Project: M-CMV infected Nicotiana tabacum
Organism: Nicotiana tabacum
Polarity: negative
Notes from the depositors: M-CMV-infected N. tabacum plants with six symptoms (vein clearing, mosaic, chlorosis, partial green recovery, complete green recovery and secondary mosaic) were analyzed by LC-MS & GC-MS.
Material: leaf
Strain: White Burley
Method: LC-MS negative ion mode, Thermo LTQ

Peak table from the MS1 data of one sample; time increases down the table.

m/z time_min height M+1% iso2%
343.1 2.46 7.3e2 - -
367.1 2.47 2.6e3 - -
344.2 2.47 1.5e3 - -
537.2 2.47 1.1e3 - -
538.3 2.47 7.3e2 - -
382.2 2.47 7.3e2 - -
254.4 2.47 3.0e3 - -
236.6 2.47 2.8e3 - -
533.1 2.47 1.6e3 - -
221.0 2.47 1.4e3 - -
509.2 2.48 1.6e3 - -
431.2 2.48 1.5e3 - -
194.2 2.48 1.2e3 - -
393.3 2.48 8.6e2 - -
327.2 2.48 8.4e2 - -
465.2 2.48 8.0e2 - -
529.0 2.48 7.6e2 - -
295.1 2.48 7.6e2 - -
361.1 2.49 1.2e3 - -
564.3 2.49 9.5e2 - -
514.3 2.49 8.5e2 - -
527.1 2.49 8.2e2 - -
681.9 2.49 7.2e2 - -
350.4 2.50 3.6e3 - -
375.2 2.50 1.4e3 - -
373.0 2.50 1.3e3 - -
391.2 2.50 1.1e3 - -
326.1 2.50 7.1e2 - -
417.4 2.51 2.3e3 30 -
414.1 2.51 8.0e2 - -
586.3 2.51 1.4e3 - -
236.2 2.51 1.3e3 - -
586.9 2.51 1.3e3 - -
430.2 2.51 1.1e3 - -
416.1 2.51 7.8e2 - -
521.2 2.52 5.0e3 35 14
282.6 2.52 1.2e3 - -
743.8 2.52 8.3e2 - -
356.1 2.53 2.6e3 - -
250.3 2.54 2.1e3 - -
278.5 2.54 8.3e2 - -
174.1 2.54 7.8e2 - -
439.2 2.55 9.0e2 - -
344.2 2.55 5.3e3 22 -
261.1 2.55 3.3e3 - -
244.9 2.55 1.4e3 - -
567.2 2.55 1.3e3 - -
368.1 2.56 4.7e3 25 -
397.2 2.56 2.7e3 - -
433.3 2.56 2.0e3 25 -
389.8 2.56 8.2e2 - -
714.3 2.57 2.6e3 48 16
361.2 2.57 2.2e3 - -
329.1 2.57 1.2e3 - -
365.3 2.58 3.0e3 - -
357.3 2.58 2.0e3 - -
285.2 2.58 9.4e2 - -
489.2 2.58 9.0e2 - -
125.0 2.59 5.8e3 - -
499.4 2.59 1.8e3 43 22
266.5 2.59 7.5e2 - -
219.1 2.60 1.9e3 - -
250.9 2.60 1.8e3 - -
82.4 2.60 1.5e3 - -
372.4 2.60 8.8e2 - -
291.1 2.60 8.2e2 - -
233.0 2.60 1.3e3 - -
224.1 2.60 1.1e3 - -
821.1 2.60 9.5e2 - -
419.3 2.60 8.6e2 - -
272.3 2.60 7.8e2 - -
405.1 2.61 2.5e3 28 -
403.2 2.61 2.4e3 27 -
215.1 2.61 1.8e3 - -
253.0 2.61 1.1e3 - -
515.1 2.61 9.8e2 - -
314.5 2.61 7.3e2 - -
479.2 2.61 7.3e2 - -
214.2 2.62 2.6e3 - -
553.2 2.63 1.6e3 36 -
567.2 2.63 8.7e2 - -
400.6 2.63 7.8e2 - -
401.2 2.63 7.8e2 - -
464.3 2.63 7.3e2 - -
317.7 2.63 7.2e2 - -
342.2 2.64 3.6e3 29 -
299.2 2.64 1.7e3 28 -
244.2 2.64 1.3e3 - -
239.0 2.64 1.4e3 - -
236.1 2.64 1.1e3 - -
351.1 2.64 1.1e3 - -
438.3 2.64 7.7e2 - -
459.5 2.64 7.6e2 - -
519.3 2.64 7.3e2 - -
435.3 2.65 1.6e3 29 -
311.0 2.65 1.5e3 - -
375.1 2.65 9.6e2 40 -
409.2 2.65 8.1e2 - -
191.0 2.66 3.4e3 - -
258.9 2.66 1.6e3 - -
526.3 2.66 1.2e3 - -
463.3 2.66 1.0e3 - -
539.3 2.66 8.0e2 - -
524.3 2.66 7.8e2 - -
497.0 2.66 7.2e2 - -
243.1 2.67 2.4e3 - -
446.7 2.67 8.2e2 - -
301.1 2.67 8.2e2 - -
378.3 2.67 7.1e2 - -
365.1 2.68 4.4e3 24 -
169.1 2.68 3.0e3 - -
564.2 2.68 7.4e2 - -
132.2 2.68 4.6e3 - -
467.3 2.68 3.3e3 40 -
431.3 2.68 2.3e3 31 -
229.0 2.68 2.2e3 - -
341.1 2.68 2.1e3 - -
418.4 2.68 1.0e3 - -
230.1 2.68 8.3e2 - -
465.3 2.69 1.5e3 42 -
407.0 2.69 1.2e3 - -
437.1 2.69 7.7e2 - -
275.1 2.70 4.5e3 23 -
222.2 2.70 2.1e3 - -
338.0 2.70 8.7e2 - -
611.8 2.70 7.3e2 - -
235.2 2.71 3.6e3 - -
517.2 2.71 1.5e3 - -
267.0 2.71 9.9e2 - -
111.1 2.72 3.1e3 - -
415.1 2.72 3.0e3 29 -
305.0 2.72 2.0e3 24 -
272.4 2.72 8.7e2 - -
421.0 2.72 7.9e2 - -
299.2 2.72 7.3e2 - -
345.1 2.72 1.2e3 - -
458.3 2.72 1.1e3 - -
460.4 2.72 1.1e3 - -
475.4 2.72 9.9e2 50 -
317.1 2.72 9.1e2 - -
513.3 2.72 8.0e2 - -
236.2 2.74 1.9e3 - -
937.2 2.74 1.8e3 - -
468.2 2.74 9.9e2 - -
382.9 2.74 9.5e2 40 -
418.7 2.74 8.0e2 - -
855.4 2.74 7.5e2 - -
367.2 2.75 5.3e3 23 -
417.3 2.75 1.3e3 - -
194.1 2.75 1.2e3 - -
341.1 2.75 1.2e3 - -
258.5 2.75 1.0e3 - -
236.8 2.76 5.2e3 - -
389.2 2.76 3.7e3 28 -
243.1 2.76 2.8e3 - -
471.0 2.76 1.6e3 - -
206.4 2.76 1.6e3 - -
769.5 2.76 1.3e3 64 -
278.6 2.76 9.6e2 - -
548.1 2.77 1.1e3 - -
683.1 2.77 4.8e3 42 -
347.1 2.77 2.8e3 29 16
291.3 2.77 1.5e3 - -
702.3 2.77 8.3e2 - -
501.0 2.78 2.7e3 - -
441.0 2.78 2.5e3 - -
303.2 2.78 2.4e3 - -
494.3 2.78 2.4e3 39 19
670.3 2.78 2.2e3 54 23
586.2 2.78 1.0e3 - -
286.2 2.78 7.2e2 - -
224.2 2.79 4.0e3 - -
821.1 2.79 1.3e3 - -
442.2 2.79 1.2e3 - -
395.1 2.80 3.9e3 24 -
547.2 2.80 8.0e2 - -
160.3 2.81 2.8e3 - -
462.4 2.81 1.2e3 - -
387.4 2.81 1.1e3 - -
551.2 2.81 7.3e2 - -
697.1 2.81 5.2e3 39 -
510.6 2.81 2.2e3 25 -
228.3 2.81 1.5e3 - -
318.6 2.81 1.3e3 - -
509.3 2.81 7.7e2 - -
515.0 2.82 2.8e3 - -
370.2 2.82 8.7e2 - -
231.0 2.82 8.3e2 - -
369.2 2.82 7.5e2 - -
329.2 2.83 1.3e3 - -
402.1 2.83 8.2e2 - -
536.9 2.84 3.9e3 35 -
401.0 2.84 1.7e3 - -
549.1 2.84 1.6e3 - -
453.4 2.84 1.1e3 - -
425.1 2.84 1.1e3 - -
434.3 2.84 7.5e2 - -
266.8 2.85 9.6e2 - -
507.3 2.85 7.5e2 46 -
389.2 2.85 4.1e3 - -
265.0 2.85 8.4e2 - -
298.3 2.85 7.6e2 - -
250.4 2.86 2.2e3 - -
263.1 2.86 1.6e3 - -
479.3 2.86 1.2e3 50 -
313.2 2.86 9.3e2 - -
325.2 2.86 8.5e2 - -
472.9 2.87 5.4e3 35 -
807.3 2.87 3.0e3 - -
435.2 2.87 2.7e3 - -
670.2 2.87 2.1e3 53 -
413.2 2.87 1.5e3 - -
471.9 2.87 1.1e3 - -
498.4 2.87 9.2e2 - -
460.4 2.87 7.6e2 - -
511.1 2.87 7.6e2 - -
499.3 2.87 7.2e2 - -
222.8 2.88 3.3e3 - -
514.4 2.88 1.4e3 - -
334.0 2.88 9.7e2 - -
593.3 2.88 9.3e2 - -
465.2 2.88 8.7e2 - -
515.3 2.88 7.9e2 - -
335.1 2.88 7.8e2 - -
704.4 2.88 7.4e2 - -
391.3 2.88 7.4e2 - -
836.9 2.89 5.0e3 39 -
819.0 2.89 4.3e3 37 -
405.2 2.89 1.9e3 - -
409.2 2.89 1.3e3 - -
793.5 2.89 8.5e2 46 -
548.4 2.89 8.0e2 - -
586.1 2.89 7.9e2 - -
218.2 2.89 7.3e2 - -
431.3 2.90 2.6e3 34 -
299.2 2.90 1.9e3 - -
371.2 2.90 8.4e2 - -
466.3 2.90 7.9e2 - -
448.2 2.90 7.3e2 - -
250.9 2.90 1.6e3 29 -
247.0 2.90 1.3e3 - -
893.4 2.90 9.1e2 42 -
546.9 2.90 7.2e2 - -
205.0 2.91 3.0e3 - -
206.3 2.91 1.6e3 - -
296.2 2.91 9.3e2 - -
333.3 2.91 8.1e2 - -
539.3 2.91 7.9e2 - -
625.2 2.91 7.6e2 - -
379.3 2.92 5.0e3 23 -
300.2 2.92 1.2e3 - -
415.3 2.92 1.1e3 - -
375.2 2.92 9.5e2 - -
259.0 2.93 2.5e3 - -
258.3 2.93 2.1e3 - -
453.1 2.93 2.0e3 39 -
373.2 2.93 1.8e3 - -
462.6 2.93 1.7e3 - -
493.3 2.93 1.6e3 - -
305.2 2.93 1.6e3 - -
578.1 2.93 1.5e3 56 -
841.1 2.93 1.5e3 - -
506.4 2.93 1.3e3 - -
839.1 2.93 1.2e3 - -
503.3 2.93 1.1e3 - -
714.4 2.93 9.8e2 - -
272.0 2.93 9.3e2 - -
339.4 2.93 7.5e2 - -
634.2 2.93 6.1e3 26 -
437.2 2.93 4.7e3 31 -
821.1 2.93 4.3e3 43 -
602.1 2.93 4.1e3 23 -
236.0 2.93 4.0e3 - -
823.2 2.93 3.9e3 - -
622.3 2.93 3.9e3 28 30
261.0 2.93 3.8e3 - -
261.8 2.93 3.7e3 - -
819.0 2.93 3.2e3 - -
363.3 2.93 2.9e3 24 -
439.1 2.93 2.7e3 27 -
638.4 2.93 2.2e3 62 -
451.2 2.93 1.6e3 - -
642.1 2.93 1.4e3 - -
640.3 2.93 1.4e3 61 -
455.1 2.93 1.2e3 - -
361.3 2.93 1.2e3 - -
441.1 2.93 9.6e2 - -
611.1 2.93 8.9e2 - -
238.0 2.93 7.9e2 - -
594.8 2.93 7.2e2 - -
470.0 2.94 5.1e3 - -
175.2 2.94 4.0e3 - -
293.1 2.94 3.5e3 - -
284.1 2.94 3.5e3 - -
638.2 2.94 2.9e3 - -
378.1 2.94 2.3e3 - -
607.4 2.94 2.1e3 - -
423.2 2.94 2.0e3 34 -
820.3 2.94 1.3e3 - -
373.9 2.94 1.2e3 - -
312.9 2.94 1.2e3 - -
362.3 2.94 1.1e3 - -
843.3 2.94 1.1e3 38 -
496.4 2.94 9.0e2 - -
286.1 2.94 8.8e2 - -
566.4 2.94 8.6e2 - -
461.3 2.94 8.6e2 - -
319.4 2.94 7.7e2 - -
953.1 2.94 7.7e2 - -
385.1 2.95 2.1e3 - -
216.2 2.95 1.9e3 - -
467.3 2.95 1.4e3 - -
359.5 2.95 1.3e3 - -
859.1 2.95 1.3e3 - -
313.4 2.95 1.0e3 - -
536.3 2.95 9.9e2 - -
383.2 2.95 8.4e2 - -
204.2 2.95 7.2e2 - -
222.3 2.96 2.4e3 - -
347.3 2.96 1.6e3 - -
322.2 2.96 1.4e3 - -
182.1 2.96 1.3e3 - -
887.4 2.96 1.0e3 46 -
210.2 2.96 9.9e2 - -
329.2 2.96 9.5e2 - -
724.3 2.96 1.9e3 39 -
350.5 2.96 1.5e3 - -
156.1 2.96 1.3e3 - -
377.2 2.96 7.9e2 - -
517.3 2.96 7.2e2 - -
551.2 2.97 1.2e3 37 -
465.4 2.97 7.4e2 - -
414.3 2.98 3.1e3 42 -
379.3 2.98 1.2e3 - -
670.3 2.98 9.6e2 - -
303.2 2.98 9.1e2 - -
519.1 2.99 1.0e3 - -
499.1 2.99 8.5e2 - -
429.1 3.00 1.1e3 - -
594.2 3.00 8.0e2 - -
588.9 3.00 7.4e2 - -
372.5 3.00 7.1e2 - -
366.2 3.00 3.9e3 29 -
533.4 3.00 8.7e2 47 -
363.2 3.00 7.9e2 - -
538.3 3.00 7.7e2 - -
784.3 3.00 7.3e2 - -
292.6 3.00 7.2e2 - -
347.2 3.01 8.4e2 - -
527.6 3.01 7.2e2 - -
258.6 3.02 1.1e3 - -
411.3 3.02 9.2e2 - -
686.3 3.03 3.0e3 46 -
224.1 3.03 2.8e3 - -
341.1 3.03 1.8e3 - -
236.3 3.03 1.6e3 - -
413.4 3.03 1.1e3 - -
738.4 3.03 8.9e2 - -
238.4 3.03 8.9e2 - -
431.3 3.03 8.6e2 - -
300.2 3.03 8.2e2 - -
888.4 3.03 8.1e2 - -
621.1 3.03 7.7e2 - -
375.1 3.04 3.6e3 - -
449.2 3.04 3.5e3 34 -
205.1 3.04 3.0e3 - -
477.3 3.04 1.7e3 - -
266.6 3.04 1.4e3 - -
478.3 3.04 9.2e2 - -
340.7 3.04 8.0e2 - -
215.1 3.04 3.5e3 - -
188.2 3.04 1.6e3 - -
267.0 3.04 1.6e3 28 -
871.4 3.04 1.5e3 68 -
397.2 3.04 1.3e3 - -
374.2 3.04 9.0e2 - -
273.1 3.04 8.7e2 - -
250.4 3.05 3.2e3 - -
357.3 3.05 3.0e3 26 22
393.1 3.05 7.2e2 - -
680.9 3.06 2.9e3 - -
250.9 3.06 2.2e3 - -
836.6 3.06 1.8e3 - -
821.3 3.06 1.5e3 - -
642.8 3.06 9.5e2 - -
356.5 3.06 9.5e2 - -
370.3 3.06 8.1e2 - -
523.3 3.07 8.7e2 - -
368.2 3.07 8.2e2 - -
551.3 3.08 3.3e3 27 20
684.3 3.08 3.0e3 - -
350.3 3.08 2.1e3 - -
369.1 3.08 1.3e3 - -
293.2 3.08 8.0e2 - -
670.3 3.09 2.5e3 42 -
708.5 3.09 1.5e3 51 -
550.7 3.09 1.2e3 - -
746.4 3.09 1.1e3 - -
672.4 3.09 1.1e3 - -
667.3 3.09 1.0e3 49 -
